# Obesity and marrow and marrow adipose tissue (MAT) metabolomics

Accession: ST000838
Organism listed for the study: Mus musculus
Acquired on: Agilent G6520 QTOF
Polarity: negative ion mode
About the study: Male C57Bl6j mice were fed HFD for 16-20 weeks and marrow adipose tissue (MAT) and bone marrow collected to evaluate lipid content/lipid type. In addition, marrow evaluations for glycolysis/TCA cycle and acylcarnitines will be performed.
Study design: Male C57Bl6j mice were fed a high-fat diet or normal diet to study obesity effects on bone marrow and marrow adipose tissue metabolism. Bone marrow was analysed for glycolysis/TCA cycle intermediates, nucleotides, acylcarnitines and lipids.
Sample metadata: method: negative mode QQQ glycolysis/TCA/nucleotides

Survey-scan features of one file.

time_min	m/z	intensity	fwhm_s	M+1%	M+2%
4.92	501.264	9.0e2	44	-	-
4.92	153.093	8.2e2	26	-	-
4.94	489.277	1.1e3	15	-	-
4.94	461.261	9.9e2	13	-	-
4.95	287.141	1.1e3	13	-	-
4.95	241.108	1.1e3	20	-	-
4.95	345.163	9.4e2	8	-	-
4.95	388.140	8.5e2	13	-	-
4.97	325.188	1.1e3	8	-	-
4.97	213.105	8.4e2	7	-	-
4.97	445.224	8.1e2	5	-	-
4.99	263.060	1.5e3	19	-	-
4.99	177.043	1.1e3	23	-	-
4.99	265.150	9.9e2	31	-	-
4.99	326.022	9.3e2	6	-	-
4.99	213.109	9.1e2	15	-	-
4.99	624.317	8.2e2	6	-	-
5.00	327.021	1.8e3	12	-	-
5.00	276.056	1.2e3	8	-	-
5.00	470.258	8.6e2	32	-	-
5.02	307.141	1.2e3	14	-	-
5.02	451.220	8.0e2	29	-	-
5.02	435.222	8.0e2	5	-	-
5.02	269.247	8.0e2	15	-	-
5.07	289.911	1.2e3	100	-	-
5.07	281.249	1.1e3	22	-	-
5.07	293.176	9.3e2	10	-	-
5.09	253.020	1.1e3	42	-	-
5.09	433.212	9.6e2	11	-	-
5.09	304.065	9.0e2	36	-	-
5.10	262.068	9.3e2	26	-	-
5.10	136.937	8.9e2	19	-	-
5.10	127.078	8.9e2	7	-	-
5.12	301.135	1.2e3	18	-	-
5.12	299.200	1.1e3	21	-	-
5.12	501.255	9.7e2	9	-	-
5.12	313.909	9.4e2	17	-	-
5.13	327.017	1.5e3	5	-	-
5.13	155.109	1.2e3	8	-	-
5.13	325.185	1.2e3	98	-	-
5.13	273.134	1.1e3	15	-	-
5.13	185.082	9.5e2	14	-	-
5.13	329.162	9.4e2	15	-	-
5.15	330.981	1.1e3	7	-	-
5.15	430.979	9.6e2	35	-	-
5.17	275.115	1.9e3	9	-	-
5.20	173.046	9.5e2	9	-	-
5.20	315.140	8.6e2	13	-	-
5.22	281.253	1.0e3	5	-	-
5.22	359.173	9.8e2	17	-	-
5.22	335.905	8.5e2	39	-	-
5.23	212.928	8.0e2	7	-	-
5.25	245.045	9.1e2	19	-	-
5.25	435.222	8.8e2	21	-	-
5.27	347.091	1.0e3	22	-	-
5.27	489.278	9.3e2	97	-	-
5.27	116.078	9.2e2	8	-	-
5.27	361.186	9.1e2	8	-	-
5.27	341.037	8.1e2	12	-	-
5.27	290.908	8.1e2	68	-	-
5.28	377.184	1.3e3	24	-	-
5.28	421.226	1.3e3	96	-	-
5.28	330.978	1.3e3	18	-	-
5.28	281.251	1.2e3	70	-	-
5.28	157.124	1.1e3	55	-	-
5.28	265.149	1.0e3	40	-	-
5.28	233.105	9.1e2	12	-	-
5.30	201.078	1.4e3	20	-	-
5.30	127.040	9.6e2	12	-	-
5.30	347.167	9.2e2	21	-	-
5.32	125.096	1.5e3	9	-	-
5.32	257.928	1.2e3	62	-	-
5.33	250.980	8.7e2	12	-	-
5.35	231.090	1.3e3	14	-	-
5.35	529.289	8.1e2	10	-	-
5.38	329.096	1.5e3	36	-	-
5.40	125.061	1.8e3	10	-	-
5.40	347.173	8.3e2	8	-	-
5.42	119.021	1.9e3	31	-	-
5.42	169.051	9.8e2	6	-	-
5.43	327.019	1.4e3	6	-	-
5.43	372.140	9.2e2	50	-	-
5.43	278.154	8.2e2	7	-	-
5.47	313.909	9.0e2	6	-	-
5.47	503.277	8.2e2	27	-	-
5.48	303.232	8.1e2	25	-	-
5.48	321.156	8.1e2	5	-	-
5.50	389.122	8.9e2	15	-	-
5.52	327.022	1.5e3	11	-	-
5.52	101.062	1.0e3	15	-	-
5.53	319.138	9.1e2	7	-	-
5.53	159.069	9.0e2	9	-	-
5.55	139.077	9.8e2	8	-	-
5.55	101.025	9.4e2	6	-	-
5.57	272.886	1.4e3	92	-	-
5.57	171.140	1.4e3	85	-	-
5.57	250.043	1.4e3	9	-	-
5.57	230.989	1.2e3	296	-	-
5.57	195.035	9.2e2	42	-	-
5.58	231.093	1.0e3	8	-	-
